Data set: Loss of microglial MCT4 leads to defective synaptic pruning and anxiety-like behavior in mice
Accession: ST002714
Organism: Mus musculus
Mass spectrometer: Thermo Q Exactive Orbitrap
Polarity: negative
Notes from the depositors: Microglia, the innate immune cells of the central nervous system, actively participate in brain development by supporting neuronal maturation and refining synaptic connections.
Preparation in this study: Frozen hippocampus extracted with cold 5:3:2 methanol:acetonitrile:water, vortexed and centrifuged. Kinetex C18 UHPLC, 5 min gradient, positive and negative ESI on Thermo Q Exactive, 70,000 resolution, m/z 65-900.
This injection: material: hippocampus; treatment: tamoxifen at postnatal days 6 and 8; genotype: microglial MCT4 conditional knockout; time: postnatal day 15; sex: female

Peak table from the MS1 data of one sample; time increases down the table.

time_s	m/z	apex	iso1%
106	128.052	8.5e3	-
106	243.017	8.3e3	-
106	134.951	8.1e3	-
106	213.185	7.6e3	-
106	165.055	7.2e3	-
106	259.119	7.2e3	-
106	122.023	6.8e3	-
106	245.103	6.5e3	-
107	240.160	7.1e4	18
107	114.935	6.3e4	-
107	187.133	5.5e4	-
107	76.968	5.5e4	-
107	249.153	5.2e4	-
107	118.925	4.8e4	-
107	114.933	4.7e4	-
107	321.080	2.7e4	-
107	93.000	2.7e4	-
107	125.899	2.1e4	-
107	185.154	1.7e4	-
107	102.955	1.3e4	-
107	237.116	1.3e4	-
107	211.133	1.3e4	-
107	215.092	1.3e4	-
107	225.007	1.2e4	-
107	159.065	9.1e3	-
107	139.039	9.1e3	-
107	142.050	7.3e3	-
107	133.990	5.9e3	-
107	243.160	4.7e4	-
107	209.110	1.6e4	-
107	199.169	1.3e4	-
107	279.048	1.2e4	-
107	380.050	1.0e4	-
107	381.101	8.9e3	-
107	194.988	6.5e3	-
107	363.060	7.3e4	22
107	139.075	5.0e4	-
107	367.031	2.8e4	-
107	222.070	2.6e4	-
107	353.031	2.0e4	-
107	381.047	1.4e4	-
107	353.070	8.6e3	-
107	355.028	7.8e3	-
108	223.100	5.8e4	-
108	377.076	5.0e4	-
108	297.134	2.8e4	-
108	357.155	2.1e4	-
108	360.065	1.7e4	-
108	436.988	1.5e4	-
108	278.051	1.3e4	-
108	425.129	1.2e4	-
108	424.004	1.0e4	-
108	205.106	9.6e3	-
108	269.175	9.3e3	-
108	241.107	9.0e3	-
108	367.085	8.6e3	-
108	257.103	7.3e3	-
108	185.117	7.1e4	-
108	281.088	3.9e4	-
108	162.099	3.3e4	-
108	142.019	2.9e4	-
108	503.108	2.7e4	43
108	163.095	2.4e4	-
108	150.001	1.8e4	-
108	209.085	1.7e4	-
108	409.988	1.5e4	-
108	126.904	1.3e4	-
108	71.271	1.1e4	-
108	419.151	7.7e3	-
108	303.092	6.1e3	-
109	342.998	9.3e4	-
109	383.051	7.0e4	15
109	397.066	6.8e4	-
109	76.968	6.7e4	-
109	267.072	5.8e4	-
109	146.023	5.4e4	-
109	152.967	5.4e4	-
109	323.030	4.7e4	-
109	337.045	4.4e4	-
109	307.052	4.0e4	-
109	223.063	3.9e4	-
109	297.065	3.8e4	-
109	276.053	3.3e4	-
109	321.068	3.2e4	-
109	125.899	3.0e4	-
109	100.932	3.0e4	-
109	343.997	2.7e4	-
109	242.073	2.6e4	-
109	135.970	2.6e4	-
109	518.069	2.4e4	55
109	329.233	2.3e4	-
109	178.942	2.2e4	-
109	127.039	2.1e4	-
109	317.976	2.0e4	-
109	227.164	1.8e4	-
109	408.990	1.8e4	-
109	243.071	1.8e4	-
109	602.345	1.8e4	-
109	164.926	1.4e4	-
109	517.071	1.4e4	-
109	243.078	1.3e4	-
109	134.955	1.3e4	-
109	471.958	1.3e4	-
109	74.775	1.3e4	-
109	219.175	1.2e4	-
109	303.073	1.2e4	-
109	104.927	1.2e4	-
109	419.978	1.2e4	-
109	229.929	1.1e4	-
109	375.042	1.1e4	-
109	423.006	1.0e4	-
109	538.314	9.0e3	-
109	357.013	8.9e4	25
109	130.963	5.7e4	-
109	295.137	5.5e4	-
109	162.933	5.1e4	-
109	208.939	4.6e4	-
109	369.035	4.5e4	-
109	89.924	4.1e4	-
109	332.945	3.6e4	-
109	206.979	3.5e4	-
109	192.928	3.5e4	-
109	360.976	3.2e4	-
109	364.933	3.2e4	-
109	351.915	3.0e4	-
109	270.975	3.0e4	-
109	393.962	3.0e4	-
109	392.965	2.9e4	-
109	191.983	2.7e4	-
109	135.044	2.6e4	-
109	374.992	2.5e4	-
109	146.922	2.5e4	-
109	303.960	2.3e4	-
109	339.063	2.2e4	-
109	188.009	2.2e4	-
109	288.947	2.1e4	-
109	132.959	2.0e4	-
109	302.963	2.0e4	-
109	337.900	1.9e4	-
109	161.936	1.9e4	-
109	485.974	1.9e4	-
109	344.996	1.7e4	-
109	148.918	1.5e4	-
109	175.952	1.5e4	-
109	552.330	1.4e4	-
109	484.976	1.4e4	-
109	370.922	1.3e4	-
109	297.013	1.3e4	-
109	498.991	1.3e4	-
109	90.922	1.3e4	-
109	130.094	1.2e4	-
109	503.946	1.1e4	-
109	380.945	1.1e4	-
109	489.931	1.0e4	-
109	192.958	9.3e3	-
109	265.093	9.1e3	-
109	162.018	8.5e3	-
109	368.926	7.6e3	-
109	149.936	5.3e4	-
109	193.926	5.3e4	-
109	178.965	4.1e4	-
109	346.960	3.4e4	-
109	240.968	2.7e4	-
109	318.929	2.1e4	-
109	119.961	2.0e4	-
109	369.924	1.5e4	-
109	153.922	1.3e4	-
109	99.044	1.3e4	-
109	352.913	1.1e4	-
109	337.062	9.4e3	-
109	504.945	8.9e3	-
109	304.070	8.5e3	-
109	148.938	7.2e3	-
110	283.137	5.9e4	-
110	378.949	3.8e4	-
110	379.947	3.6e4	-
110	174.055	3.1e4	-
110	162.953	2.3e4	-
110	151.039	2.2e4	-
110	158.938	2.0e4	-
110	342.891	1.7e4	-
110	356.907	1.7e4	-
110	147.920	1.3e4	-
110	328.875	1.3e4	-
110	116.948	1.1e4	-
110	117.946	8.9e3	-
110	304.958	7.8e3	-
110	271.940	5.5e4	-
110	310.028	3.4e4	-
110	365.931	3.3e4	-
110	350.918	2.9e4	-
110	102.932	2.4e4	-
110	237.973	2.4e4	-
110	178.947	2.0e4	-
110	289.945	1.8e4	-
110	316.978	1.5e4	-
110	275.929	1.5e4	-
110	327.878	1.4e4	-
110	331.972	1.3e4	-
110	500.006	1.3e4	-
